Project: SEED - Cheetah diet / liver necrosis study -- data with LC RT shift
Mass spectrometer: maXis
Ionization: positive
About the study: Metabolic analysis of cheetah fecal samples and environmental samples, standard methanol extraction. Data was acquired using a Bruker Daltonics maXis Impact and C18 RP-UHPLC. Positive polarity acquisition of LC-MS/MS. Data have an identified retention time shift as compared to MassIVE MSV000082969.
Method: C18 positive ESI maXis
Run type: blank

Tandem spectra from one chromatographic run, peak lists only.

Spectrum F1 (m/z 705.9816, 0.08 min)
mz,intensity
602.0187,15
644.0083,100
645.0117,11
646.0236,5
685.9695,5
705.9770,22

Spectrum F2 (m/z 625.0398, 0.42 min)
mz,intensity
477.9899,5
540.0063,13
558.0165,4
622.0291,100
623.0321,18

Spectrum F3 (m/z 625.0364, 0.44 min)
mz,intensity
477.9904,4
540.0068,12
558.0161,4
622.0289,100
623.0323,18

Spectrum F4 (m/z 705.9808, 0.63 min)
mz,intensity
602.0204,13
603.0353,5
644.0089,100
645.0109,13
685.9897,5
705.9799,25

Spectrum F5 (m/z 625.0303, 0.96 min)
mz,intensity
477.9903,4
540.0072,11
558.0179,3
622.0288,100
623.0315,17

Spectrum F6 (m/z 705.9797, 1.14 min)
mz,intensity
582.0013,6
602.0236,27
644.0097,100
645.0154,12
685.9822,5
705.9825,28

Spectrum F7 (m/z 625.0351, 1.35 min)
mz,intensity
477.9900,5
540.0066,12
558.0181,4
622.0286,100
623.0322,18

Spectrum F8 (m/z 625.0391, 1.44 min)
mz,intensity
393.9704,3
477.9893,5
540.0058,12
558.0161,4
622.0288,100
623.0316,17

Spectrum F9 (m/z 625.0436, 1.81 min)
mz,intensity
477.9904,4
540.0055,12
558.0169,4
622.0289,100
623.0316,18

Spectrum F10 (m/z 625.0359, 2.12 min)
mz,intensity
477.9897,5
540.0060,12
558.0158,4
622.0287,100
623.0317,18

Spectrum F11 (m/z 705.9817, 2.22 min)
mz,intensity
84.9604,5
518.0010,5
602.0298,18
644.0104,100
645.0178,14
705.9824,41

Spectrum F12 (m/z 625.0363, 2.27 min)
mz,intensity
393.9712,3
477.9901,5
540.0057,12
558.0161,4
622.0290,100
623.0316,17

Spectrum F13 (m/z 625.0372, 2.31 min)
mz,intensity
477.9913,5
540.0065,12
558.0180,4
622.0288,100
623.0310,18

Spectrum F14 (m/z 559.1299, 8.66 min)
mz,intensity
184.8914,2
207.0346,3
223.0639,4
224.0677,4
225.0662,3
226.0406,2
227.0444,3
281.0481,2
282.0534,2
285.0105,4
287.0067,4
300.0643,2
301.0611,5
355.0686,2
356.0663,5
357.0739,7
373.0855,2
559.1317,100

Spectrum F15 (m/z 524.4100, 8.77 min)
mz,intensity
97.1006,5
123.0428,5
132.9891,5
181.0527,7
184.8888,6
209.0822,6
331.3017,12
521.2555,5
522.5972,100

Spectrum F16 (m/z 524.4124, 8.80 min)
mz,intensity
181.0843,4
209.0786,5
270.3111,5
331.3023,5
521.3771,4
522.5978,100

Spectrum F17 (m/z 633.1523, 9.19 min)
mz,intensity
181.0876,2
223.0637,5
224.0639,2
225.0622,3
267.0004,2
268.9958,2
286.0165,2
287.0043,2
299.0668,2
300.0623,2
301.0585,4
355.0728,2
356.0713,3
357.0676,8
358.0701,2
361.0294,2
373.0934,3
633.1490,100

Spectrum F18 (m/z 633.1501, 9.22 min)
mz,intensity
73.0483,3
223.0655,4
224.0664,2
225.0481,5
226.0487,2
266.9975,3
268.9950,2
281.0488,2
283.0479,3
285.0081,3
287.0078,3
299.0634,3
301.0636,4
355.0702,3
356.0699,5
357.0663,14
431.0847,2
633.1505,100

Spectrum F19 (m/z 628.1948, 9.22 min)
mz,intensity
149.0446,9
207.0325,8
223.0644,49
224.0676,7
225.0436,19
226.0424,7
267.0008,17
281.0523,20
285.0091,27
286.0113,7
299.0621,29
300.0582,11
341.0189,12
355.0690,100
356.0699,25
357.0687,9
359.0273,13
371.1006,14

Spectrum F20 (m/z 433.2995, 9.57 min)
mz,intensity
164.9858,62
165.9848,15
179.0013,100
180.0019,29
180.9819,53
194.9964,79
195.9944,24
196.9751,29
197.0108,60
198.0103,14
198.9920,28
210.9923,31
213.0055,60
214.9869,39
229.0015,83
247.0148,18
267.0900,18
433.3000,21

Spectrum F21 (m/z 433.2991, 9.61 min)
mz,intensity
164.9867,31
179.0014,100
180.0016,29
180.9816,50
181.9796,14
194.9965,83
195.9979,17
196.9740,26
197.0099,49
198.9904,23
210.9890,25
213.0057,53
214.9854,35
229.0024,51
230.9985,14
249.0761,25
267.0878,19
433.2958,23

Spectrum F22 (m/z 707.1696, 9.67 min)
mz,intensity
148.0606,3
223.0637,4
283.0465,3
285.0110,4
299.0640,5
301.0609,2
342.0172,2
343.0168,2
355.0708,8
356.0723,6
357.0670,10
358.0663,4
359.0261,4
360.0288,3
361.0271,4
373.0928,3
431.0867,3
707.1693,100

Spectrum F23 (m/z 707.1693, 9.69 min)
mz,intensity
73.0466,5
223.0628,11
224.0643,5
225.0428,6
225.0573,5
283.0490,5
285.0098,7
286.0102,5
287.0081,7
299.0635,10
300.0647,5
301.0612,7
355.0688,11
356.0688,9
357.0698,14
359.0300,7
361.0273,8
707.1694,100

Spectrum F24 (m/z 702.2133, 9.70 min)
mz,intensity
223.0629,41
225.0433,18
266.9985,18
281.0525,28
285.0106,30
286.0084,10
299.0616,42
341.0168,23
355.0699,100
356.0705,36
357.0672,22
359.0303,32
360.0281,17
361.0253,9
371.0995,22
372.0994,11
429.0895,23
430.0892,11

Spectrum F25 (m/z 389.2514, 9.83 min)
mz,intensity
140.0696,6
387.2384,20
389.2507,100

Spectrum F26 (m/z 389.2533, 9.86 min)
mz,intensity
119.0851,4
137.0088,4
142.9462,7
185.9603,5
192.0245,6
387.2331,18
389.2517,100

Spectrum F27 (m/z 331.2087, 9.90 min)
mz,intensity
118.0872,5
136.9349,6
140.0039,13
140.0674,6
154.9398,4
156.8895,5
158.0122,5
165.1112,6
167.9993,4
183.0193,3
186.0088,11
204.0162,6
214.0082,5
222.0281,8
254.9576,3
329.1945,21
331.2081,100

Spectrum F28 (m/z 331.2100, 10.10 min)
mz,intensity
84.0429,1
118.0874,2
121.9917,1
130.0485,1
136.9329,3
140.0025,1
140.0679,1
140.9860,1
158.0099,1
167.9969,1
186.0081,4
204.0201,3
214.0047,1
222.0276,2
329.1936,26
331.2097,100

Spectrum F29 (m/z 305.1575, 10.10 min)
mz,intensity
80.0498,3
81.0351,2
91.0531,3
102.0551,3
118.0851,5
140.0705,2
163.9793,3
178.9171,8
180.9185,3
181.9876,3
188.9099,5
189.1275,3
212.2356,3
231.1238,2
303.1403,7
303.1782,8
305.1573,100

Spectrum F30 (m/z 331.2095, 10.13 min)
mz,intensity
140.0697,4
142.9477,2
148.0555,3
163.9842,3
165.1142,3
167.9942,3
186.0074,4
210.8977,3
240.2662,5
315.1752,3
329.1927,34
331.2086,100
